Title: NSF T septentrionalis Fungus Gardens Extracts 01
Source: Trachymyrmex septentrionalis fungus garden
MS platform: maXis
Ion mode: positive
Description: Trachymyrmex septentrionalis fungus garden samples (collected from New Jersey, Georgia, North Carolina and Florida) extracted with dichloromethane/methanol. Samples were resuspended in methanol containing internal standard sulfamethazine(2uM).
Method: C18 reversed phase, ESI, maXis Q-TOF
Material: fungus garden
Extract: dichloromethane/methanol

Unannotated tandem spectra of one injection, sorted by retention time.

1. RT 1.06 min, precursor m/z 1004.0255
[387.8661, 112], [432.2280, 106], [446.7143, 173], [694.0892, 106], [701.9317, 106], [731.9250, 158], [732.6343, 87], [754.9199, 119], [775.4340, 135], [777.4694, 54], [792.8383, 173], [822.7863, 100], [943.9967, 1000], [945.0114, 91], [945.9911, 116].

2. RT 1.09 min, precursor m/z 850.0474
[185.0361, 58], [340.0131, 84], [394.0610, 66], [425.9190, 68], [470.7488, 32], [531.0435, 82], [612.7516, 51], [617.7941, 52], [638.8857, 100], [650.8797, 66], [655.9774, 80], [662.5874, 90], [675.7947, 44], [682.6222, 59], [686.9830, 54], [688.6266, 48], [720.6442, 76], [752.1363, 53], [776.8677, 53], [801.2144, 34], [808.0036, 1000], [809.0191, 128], [810.0108, 66], [817.4479, 58], [839.8596, 48].

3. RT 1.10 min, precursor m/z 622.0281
[273.0180, 53], [283.0455, 78], [302.9202, 58], [393.9707, 40], [401.0545, 52], [418.9078, 44], [436.9201, 58], [438.7507, 67], [441.9295, 34], [455.9830, 66], [456.1556, 75], [456.9337, 50], [465.3180, 84], [471.7762, 27], [475.9817, 93], [478.0058, 122], [483.0466, 46], [494.9790, 47], [508.8928, 36], [540.0041, 166], [541.0134, 47], [617.9159, 50], [622.0319, 1000].

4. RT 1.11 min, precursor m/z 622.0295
[245.9338, 169], [271.9264, 165], [289.9464, 93], [313.0168, 102], [317.1009, 111], [332.9307, 83], [336.9542, 133], [382.8996, 118], [385.8129, 102], [413.9711, 101], [425.9832, 95], [439.8505, 93], [455.9702, 59], [457.0633, 120], [475.9883, 172], [490.0087, 101], [504.9909, 77], [505.0662, 124], [508.9103, 59], [509.0691, 83], [510.5175, 115], [529.1781, 77], [540.0012, 251], [541.0061, 135], [541.8565, 162], [611.8868, 52], [622.0280, 1000].

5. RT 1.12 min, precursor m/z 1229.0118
[693.6740, 103], [695.7505, 78], [724.7822, 114], [770.8503, 110], [819.2671, 120], [864.8310, 50], [875.9473, 109], [884.6683, 329], [898.2662, 145], [941.7125, 132], [944.0207, 120], [972.7419, 72], [1035.4878, 85], [1091.5823, 74], [1222.7052, 101], [1229.0186, 1000].

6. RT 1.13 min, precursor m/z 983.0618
[223.0641, 93], [283.1034, 71], [529.1954, 99], [536.6387, 69], [560.8010, 50], [562.8579, 54], [615.3780, 122], [663.1624, 65], [729.6361, 73], [738.6969, 77], [740.9319, 88], [765.0985, 67], [790.6630, 48], [793.0226, 52], [799.8474, 54], [822.8168, 60], [851.9419, 68], [921.8541, 63], [922.0021, 1000], [923.0092, 450], [923.0916, 47], [923.1543, 59], [943.9647, 63].

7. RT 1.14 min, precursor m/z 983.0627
[225.0446, 112], [249.1555, 168], [344.9440, 157], [357.9629, 132], [358.8950, 119], [498.7330, 63], [587.1010, 119], [649.8339, 49], [672.0070, 92], [678.8980, 125], [727.0343, 109], [736.1452, 46], [747.6194, 129], [750.2973, 86], [761.8669, 68], [764.3306, 174], [789.8979, 59], [832.5626, 112], [837.0264, 53], [850.8956, 50], [860.7712, 82], [868.0026, 40], [879.9753, 37], [922.0148, 1000], [923.0106, 299], [924.0273, 136], [942.9955, 68], [980.0525, 72].

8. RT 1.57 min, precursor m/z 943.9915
[283.1034, 190], [321.2388, 103], [492.2840, 86], [496.9181, 98], [505.0525, 98], [554.5488, 98], [557.0525, 105], [586.5265, 110], [736.8494, 155], [758.5502, 69], [872.1393, 72], [923.0757, 76], [943.9847, 1000].

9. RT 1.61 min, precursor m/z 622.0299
[343.9726, 70], [352.9359, 80], [354.9633, 114], [384.8648, 80], [415.9747, 74], [428.9454, 60], [438.9344, 59], [454.0058, 104], [455.9956, 29], [466.4933, 55], [466.9093, 42], [478.0061, 68], [539.9990, 56], [540.7529, 86], [564.1799, 56], [568.8174, 50], [590.1809, 45], [601.9391, 28], [616.8980, 45], [622.0289, 1000].

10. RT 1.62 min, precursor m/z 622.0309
[265.0129, 44], [270.9878, 113], [292.2344, 63], [319.0231, 87], [350.3866, 44], [359.0252, 60], [360.0939, 100], [374.9336, 102], [389.0338, 108], [390.8088, 126], [402.9381, 108], [404.9270, 76], [417.0016, 113], [456.0478, 111], [458.9760, 124], [465.9193, 86], [466.9716, 111], [468.8439, 58], [473.8715, 71], [476.5620, 124], [499.8001, 79], [535.2167, 63], [540.0077, 284], [540.6623, 50], [542.4101, 42], [546.3546, 87], [558.0309, 136], [576.7410, 69], [622.0281, 1000].

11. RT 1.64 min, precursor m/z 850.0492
[464.8785, 161], [465.8924, 116], [494.9769, 166], [507.0225, 103], [543.9742, 117], [550.7719, 132], [563.9712, 114], [587.4743, 126], [610.7363, 137], [622.5990, 101], [652.7386, 121], [675.9688, 51], [695.9828, 70], [697.7726, 121], [808.0037, 1000], [809.0358, 231], [810.0145, 119].

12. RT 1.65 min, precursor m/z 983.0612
[359.0228, 61], [608.6998, 54], [618.7091, 49], [628.7073, 94], [643.8925, 108], [646.5438, 77], [669.0535, 58], [669.9750, 81], [703.6767, 92], [749.6963, 93], [764.5614, 64], [767.9589, 57], [780.6228, 92], [804.1309, 55], [824.9657, 54], [846.0588, 87], [898.9457, 78], [903.1750, 54], [922.0103, 1000], [922.1071, 84], [923.0421, 108], [945.0108, 78], [980.9923, 51].

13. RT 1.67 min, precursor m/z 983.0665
[361.1624, 139], [494.8106, 208], [609.7756, 81], [615.9738, 115], [638.7944, 153], [648.9020, 83], [656.8723, 117], [669.3146, 105], [671.7981, 101], [677.9937, 71], [714.9087, 93], [734.7117, 145], [742.7974, 83], [750.7714, 105], [762.0859, 79], [799.7402, 105], [835.7887, 71], [922.0114, 1000], [922.7778, 119], [922.9348, 103], [923.0176, 687], [931.8646, 77], [980.5899, 95].

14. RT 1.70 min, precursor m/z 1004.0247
[277.0086, 178], [522.6281, 144], [536.8296, 97], [678.8187, 96], [741.9480, 157], [761.8622, 129], [763.9208, 51], [770.9498, 96], [786.2979, 72], [787.0956, 102], [811.6918, 141], [838.0229, 120], [838.6147, 64], [846.6768, 69], [923.3535, 79], [943.9905, 1000], [944.6178, 55], [944.9936, 291], [945.0464, 184], [965.9580, 40].

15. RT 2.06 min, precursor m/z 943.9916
[213.0748, 68], [243.0415, 73], [300.9394, 128], [493.8119, 28], [554.8982, 63], [611.8736, 46], [642.8523, 57], [646.2844, 47], [666.0855, 61], [672.7998, 35], [679.7092, 33], [694.7068, 29], [701.6439, 58], [720.8376, 36], [726.7499, 44], [730.5837, 46], [742.7653, 44], [747.9443, 31], [762.1224, 27], [806.8115, 56], [810.8934, 55], [827.1288, 44], [940.1064, 55], [943.9937, 1000].

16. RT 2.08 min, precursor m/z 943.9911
[265.1389, 86], [295.1181, 87], [323.0304, 137], [480.9763, 48], [526.6362, 79], [532.2200, 52], [616.0705, 66], [641.9972, 100], [726.7119, 63], [735.9601, 107], [757.7031, 70], [757.8547, 79], [765.7498, 54], [776.9616, 67], [802.4115, 60], [859.9194, 90], [932.1479, 37], [943.9878, 1000].

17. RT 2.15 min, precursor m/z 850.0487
[256.8402, 78], [295.9737, 92], [517.7574, 75], [525.8569, 65], [543.9760, 108], [554.8128, 99], [562.7899, 98], [570.9223, 123], [578.8419, 107], [583.8198, 114], [600.5754, 77], [605.9346, 113], [618.7950, 83], [620.8693, 161], [621.7974, 81], [630.9144, 63], [637.8256, 77], [645.0540, 98], [650.8093, 77], [670.6806, 155], [675.9785, 72], [676.9578, 96], [682.8614, 50], [684.9248, 101], [699.0582, 72], [706.9993, 77], [738.8815, 77], [808.0054, 1000], [808.6128, 45], [809.0132, 194], [810.0024, 72], [850.0533, 105].

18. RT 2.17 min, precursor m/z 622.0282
[227.0262, 113], [260.9303, 101], [279.8076, 59], [282.1425, 109], [326.9663, 93], [352.0142, 104], [357.2350, 30], [402.8977, 81], [435.8765, 65], [444.8956, 82], [468.8740, 52], [475.1495, 56], [476.0000, 28], [489.0443, 68], [515.9509, 63], [540.0134, 31], [543.1426, 73], [548.7409, 61], [558.0375, 109], [559.1899, 71], [622.0328, 1000].

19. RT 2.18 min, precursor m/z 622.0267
[277.1376, 83], [286.9287, 70], [311.9505, 92], [312.9558, 27], [326.3921, 80], [332.8564, 94], [351.9543, 76], [379.0064, 73], [400.8848, 81], [410.7975, 30], [413.2562, 32], [454.1469, 57], [477.8675, 60], [477.9702, 44], [477.9992, 34], [483.7802, 83], [507.4322, 79], [522.9507, 58], [535.1668, 42], [540.0051, 138], [567.1257, 30], [614.9020, 50], [622.0285, 1000].

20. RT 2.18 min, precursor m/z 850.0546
[235.0939, 54], [311.1652, 67], [396.0450, 46], [416.8211, 38], [506.8122, 52], [527.8453, 48], [540.9559, 80], [544.7603, 34], [566.8245, 38], [595.0933, 62], [604.9404, 60], [612.8146, 44], [621.2442, 88], [649.0348, 51], [650.1850, 55], [654.8984, 64], [662.3337, 87], [680.8280, 85], [699.3706, 59], [708.6185, 57], [718.8544, 52], [720.7781, 80], [730.9686, 97], [757.1611, 70], [808.0031, 1000], [808.1872, 105], [809.0146, 113], [809.8896, 36].

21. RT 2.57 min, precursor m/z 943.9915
[301.0712, 95], [323.0453, 91], [340.2582, 117], [364.2838, 122], [450.8285, 117], [498.5175, 144], [505.5627, 143], [507.8404, 61], [571.0225, 140], [601.6494, 170], [604.5342, 84], [622.7278, 40], [633.7231, 37], [644.9564, 62], [652.9812, 53], [656.8661, 133], [689.9943, 72], [702.9066, 62], [706.6858, 91], [710.9084, 101], [730.7230, 46], [759.0822, 63], [764.8108, 94], [773.4080, 95], [774.7838, 115], [775.8105, 37], [782.6895, 79], [798.1024, 58], [810.6921, 53], [820.9660, 102], [925.1636, 43], [925.5807, 58], [941.9689, 143], [943.9866, 1000].

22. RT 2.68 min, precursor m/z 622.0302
[191.0680, 110], [211.0028, 103], [271.8090, 47], [319.1957, 80], [325.0695, 61], [328.7908, 94], [365.3581, 168], [368.8791, 94], [373.9565, 81], [384.8447, 87], [385.9526, 172], [411.0253, 76], [412.9853, 52], [413.2621, 81], [425.8162, 103], [427.8919, 72], [452.3706, 156], [463.0924, 71], [480.8023, 110], [497.0051, 73], [526.7650, 69], [539.9980, 58], [540.9596, 84], [556.1920, 58], [559.0613, 76], [560.7705, 73], [614.0211, 68], [622.0333, 1000].

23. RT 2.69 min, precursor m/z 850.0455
[234.9576, 132], [267.0005, 82], [287.0653, 64], [322.7476, 102], [386.7359, 105], [423.0341, 84], [427.3488, 205], [438.9317, 84], [475.2072, 96], [506.7676, 88], [532.9149, 123], [535.8831, 96], [551.0428, 79], [558.9104, 146], [564.9824, 168], [565.0232, 134], [569.5437, 89], [590.0494, 139], [592.9489, 102], [604.7989, 86], [644.9442, 102], [655.9644, 111], [656.1607, 79], [662.8299, 75], [672.8489, 61], [677.8301, 125], [694.9778, 123], [705.2720, 77], [713.8936, 130], [716.9300, 57], [725.7874, 109], [776.6992, 136], [808.0001, 1000], [809.0035, 455], [809.9951, 70], [847.9592, 125].

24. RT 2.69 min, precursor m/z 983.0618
[477.0131, 129], [494.9416, 118], [625.2468, 84], [648.9150, 45], [681.4711, 84], [685.2231, 168], [730.3601, 139], [749.8994, 148], [755.9161, 66], [766.7917, 76], [795.6180, 68], [803.9720, 89], [804.8395, 73], [844.8031, 89], [851.7483, 84], [889.7184, 74], [922.0095, 1000], [922.7619, 45], [923.0074, 119], [923.0699, 123], [944.0106, 68], [980.0022, 69].

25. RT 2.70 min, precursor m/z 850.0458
[340.9286, 64], [464.9980, 46], [494.9935, 113], [528.7846, 108], [528.9212, 57], [530.9082, 163], [553.4463, 131], [559.8671, 109], [569.9913, 118], [578.8923, 108], [589.0204, 103], [597.1619, 96], [612.8104, 105], [616.7701, 132], [619.7219, 67], [624.8708, 105], [627.9630, 121], [632.9460, 83], [639.2661, 49], [682.1008, 149], [688.6571, 67], [705.0930, 74], [719.8914, 69], [720.7960, 105], [734.9955, 46], [742.7556, 83], [757.3054, 95], [808.0014, 1000], [809.0124, 637], [837.4205, 56], [844.0156, 96], [850.0388, 113].

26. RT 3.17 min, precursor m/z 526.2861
[200.9598, 150], [217.0358, 126], [231.9968, 78], [232.9857, 65], [238.1074, 106], [292.0138, 72], [307.0870, 68], [358.1062, 77], [363.8282, 90], [383.2547, 76], [386.0789, 86], [394.2913, 54], [438.0105, 75], [441.1956, 77], [453.1367, 63], [470.8283, 56], [526.2897, 1000].

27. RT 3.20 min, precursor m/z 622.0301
[229.9841, 120], [246.1122, 112], [269.9333, 100], [289.9557, 119], [316.0053, 146], [337.1075, 87], [353.9637, 90], [373.9679, 115], [393.8517, 106], [393.9783, 99], [413.9834, 91], [416.9827, 115], [421.4628, 126], [430.7801, 68], [461.8431, 88], [485.2441, 69], [486.9962, 42], [503.1682, 43], [509.8852, 40], [516.8941, 56], [528.8720, 62], [532.7114, 82], [540.0028, 153], [540.9943, 61], [557.9973, 80], [580.8580, 122], [622.0295, 1000].

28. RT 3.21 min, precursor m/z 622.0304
[250.0179, 75], [268.9283, 81], [278.1179, 109], [304.9915, 55], [330.8920, 60], [331.9576, 107], [341.1282, 74], [360.8490, 65], [378.0127, 93], [393.9607, 107], [405.0046, 56], [405.1838, 94], [411.9885, 36], [415.9756, 89], [421.1237, 64], [422.8922, 60], [431.9144, 65], [434.1777, 73], [434.8195, 84], [445.9664, 66], [450.9504, 60], [475.9754, 35], [499.9745, 49], [526.7549, 56], [540.0131, 343], [541.0161, 74], [543.0980, 89], [546.8157, 59], [558.0215, 71], [610.7921, 84], [620.4052, 52], [622.0320, 1000].

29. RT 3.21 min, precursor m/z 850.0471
[507.1168, 75], [507.8756, 109], [523.9444, 65], [534.9285, 72], [560.3992, 88], [566.9446, 95], [579.5753, 85], [581.3896, 41], [596.9965, 54], [599.8530, 44], [626.2264, 109], [627.8336, 111], [631.0618, 120], [632.6089, 73], [635.9658, 107], [655.5133, 132], [657.8050, 95], [690.7898, 57], [706.9089, 76], [724.1697, 73], [725.9258, 70], [759.0120, 88], [765.8112, 67], [775.0505, 119], [776.3786, 81], [808.0059, 1000], [809.0052, 350], [810.0424, 66], [829.0575, 76], [834.8095, 128].

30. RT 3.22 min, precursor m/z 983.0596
[442.9143, 92], [525.7589, 137], [558.8330, 66], [579.1674, 70], [580.2749, 99], [631.7510, 149], [635.8607, 66], [681.8825, 94], [682.6055, 67], [719.8003, 44], [735.2198, 64], [749.8987, 97], [757.7191, 57], [786.9873, 157], [792.4809, 153], [795.2125, 51], [804.8859, 107], [831.9891, 81], [835.0786, 94], [837.1459, 89], [922.0075, 1000], [922.1461, 149], [923.0244, 159], [943.9910, 90], [944.9790, 74].

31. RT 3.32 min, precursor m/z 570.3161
[234.0881, 254], [244.9124, 289], [300.9955, 373], [302.9746, 294], [308.9148, 452], [311.8257, 285], [316.0216, 289], [320.9711, 303], [337.2044, 320], [338.9856, 206], [348.0076, 443], [355.0635, 342], [355.9905, 456], [367.9096, 465], [372.8512, 316], [409.8884, 259], [411.8810, 281], [417.4078, 237], [417.4988, 509], [420.9264, 281], [440.8437, 228], [455.0350, 364], [457.9207, 281], [458.8640, 245], [512.9542, 325], [535.8287, 241], [570.3160, 1000].

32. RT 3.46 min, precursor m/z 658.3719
[309.2205, 163], [323.1853, 175], [327.1243, 153], [340.9513, 210], [366.0262, 222], [381.7772, 163], [385.9735, 340], [392.8560, 189], [402.9522, 123], [403.2243, 165], [407.9654, 222], [414.9057, 175], [420.8642, 146], [454.1757, 137], [495.9497, 179], [497.0876, 99], [515.8973, 68], [523.2284, 116], [537.2258, 132], [551.0523, 165], [559.0555, 259], [562.9295, 153], [567.1421, 134], [571.0402, 123], [651.6537, 73], [658.3679, 1000].

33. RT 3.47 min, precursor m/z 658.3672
[290.1070, 347], [295.0477, 343], [337.1692, 236], [390.4601, 375], [396.0652, 356], [430.0157, 282], [431.0037, 167], [449.1179, 324], [469.1052, 468], [470.9625, 319], [477.8246, 245], [482.0117, 458], [482.8463, 204], [483.1165, 509], [483.9654, 213], [484.8641, 370], [487.7414, 306], [488.9696, 181], [490.9869, 241], [515.9582, 125], [517.1455, 245], [519.7686, 356], [530.7274, 241], [536.7468, 190], [539.1632, 273], [550.7310, 236], [558.7221, 282], [624.1790, 218], [649.2944, 167], [658.3707, 1000].

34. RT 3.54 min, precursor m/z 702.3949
[218.1089, 238], [355.0680, 110], [376.8474, 107], [454.8348, 201], [462.1483, 163], [474.9282, 216], [484.1360, 216], [485.8947, 295], [490.8178, 141], [507.0750, 141], [513.1710, 163], [515.2608, 85], [519.4689, 219], [522.7424, 163], [536.9145, 194], [543.8109, 116], [546.9990, 107], [549.0358, 194], [559.0123, 157], [575.1693, 351], [580.8563, 157], [618.1190, 163], [620.9850, 182], [648.2224, 179], [680.7959, 223], [688.9795, 138], [702.4014, 1000].

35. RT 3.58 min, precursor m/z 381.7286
[183.1437, 454], [198.0719, 605], [220.0789, 588], [233.0728, 1000], [237.7647, 303], [244.7919, 488], [258.0669, 336], [262.1292, 672], [267.1239, 529], [274.9158, 639], [274.9980, 605], [293.1806, 723], [295.0924, 471], [301.0647, 580], [320.2560, 723], [321.1783, 538], [322.2289, 647], [325.1216, 588], [328.6660, 740], [331.1637, 815], [336.1771, 538], [359.1843, 580], [359.6818, 412], [363.9717, 412], [369.0063, 614].

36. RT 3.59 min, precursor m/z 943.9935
[219.1344, 134], [265.1058, 106], [301.0962, 94], [337.9337, 123], [435.7964, 193], [444.7744, 117], [466.9159, 52], [570.8271, 73], [584.8210, 156], [613.4332, 83], [626.8926, 75], [680.6419, 136], [688.6970, 104], [699.9036, 96], [708.4183, 115], [712.1043, 108], [733.7955, 49], [766.7926, 122], [769.9487, 73], [833.7941, 82], [943.9907, 1000].

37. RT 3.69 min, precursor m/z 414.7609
[189.0892, 645], [191.0472, 376], [200.1264, 474], [205.1268, 402], [233.0778, 1000], [238.9442, 443], [240.9287, 309], [266.9067, 376], [285.0981, 263], [294.9051, 289], [298.8726, 536], [300.9720, 675], [308.9271, 402], [314.2039, 376], [320.9577, 402], [329.9561, 351], [330.8139, 263], [349.1806, 211], [378.9299, 340], [379.0557, 510], [392.2019, 371].

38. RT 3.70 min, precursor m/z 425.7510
[182.9953, 358], [202.1028, 430], [208.0495, 261], [225.1007, 382], [240.1225, 633], [242.1313, 478], [262.1237, 382], [270.9728, 309], [285.1891, 657], [296.9380, 497], [327.1964, 319], [334.9549, 328], [341.2332, 362], [347.1588, 256], [364.9182, 328], [376.9962, 353], [381.1984, 300], [403.2070, 1000], [403.7067, 386], [406.2636, 328], [409.1957, 300], [424.1988, 348].

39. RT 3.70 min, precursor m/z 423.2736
[183.1451, 507], [244.9677, 432], [259.0387, 432], [260.0346, 527], [261.1353, 521], [269.0523, 392], [274.8917, 324], [285.1833, 351], [290.1313, 581], [298.0558, 311], [308.9735, 487], [310.3097, 622], [310.9849, 419], [315.0336, 527], [318.9015, 493], [328.1606, 729], [332.9826, 473], [337.2012, 392], [339.0118, 581], [339.2240, 567], [348.1697, 493], [375.1936, 635], [391.1628, 365], [393.2115, 1000], [403.2035, 804], [404.2072, 493], [409.1771, 480], [416.2141, 588], [419.2342, 338], [421.2414, 588].

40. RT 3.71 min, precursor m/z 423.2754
[177.1089, 561], [204.9192, 453], [225.0318, 500], [240.1492, 182], [243.0470, 331], [249.0997, 392], [251.0220, 284], [258.9371, 480], [259.0827, 729], [262.8145, 655], [263.1085, 277], [277.0919, 426], [283.0206, 845], [285.1819, 567], [286.0736, 500], [322.9125, 406], [330.9869, 912], [333.1596, 432], [337.1721, 243], [347.3985, 176], [354.1207, 426], [358.9827, 561], [363.7580, 223], [364.9468, 176], [365.0823, 412], [365.1522, 709], [372.9535, 432], [378.9020, 514], [403.2187, 1000].
